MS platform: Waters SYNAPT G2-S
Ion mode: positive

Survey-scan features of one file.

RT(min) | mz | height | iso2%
6.87 | 159.116 | 1.4e4 | -
6.87 | 363.141 | 1.3e4 | -
6.87 | 441.205 | 8.1e3 | -
6.87 | 415.190 | 7.7e3 | -
6.87 | 453.169 | 5.4e3 | -
6.87 | 425.114 | 4.3e3 | -
6.87 | 257.224 | 3.4e3 | -
6.93 | 467.148 | 9.1e4 | -
6.93 | 369.149 | 2.0e4 | -
6.93 | 485.231 | 1.1e4 | -
6.93 | 261.108 | 1.0e4 | -
6.93 | 340.245 | 8.5e3 | -
6.93 | 533.230 | 4.2e3 | -
6.93 | 651.365 | 2.9e3 | -
7.01 | 255.209 | 2.3e4 | -
7.01 | 414.296 | 1.6e4 | -
7.01 | 489.241 | 1.4e4 | -
7.01 | 437.210 | 7.9e3 | -
7.01 | 251.126 | 7.5e3 | -
7.01 | 163.147 | 2.4e3 | -
7.07 | 405.148 | 9.0e5 | 3
7.07 | 229.118 | 9.4e4 | -
7.07 | 421.119 | 2.5e4 | -
7.07 | 809.288 | 2.1e4 | -
7.07 | 245.083 | 8.1e3 | -
7.07 | 207.136 | 6.5e3 | -
7.07 | 260.092 | 6.0e3 | -
7.07 | 202.055 | 5.7e3 | -
7.07 | 325.160 | 5.4e3 | -
7.07 | 119.085 | 5.0e3 | -
7.07 | 286.110 | 3.4e3 | -
7.07 | 391.169 | 3.3e3 | -
7.07 | 394.150 | 3.2e3 | -
7.15 | 161.131 | 8.4e4 | -
7.15 | 365.156 | 7.8e4 | -
7.15 | 787.307 | 5.8e4 | -
7.15 | 211.061 | 2.5e4 | -
7.15 | 342.261 | 1.9e4 | -
7.15 | 427.130 | 1.3e4 | -
7.15 | 361.092 | 9.4e3 | -
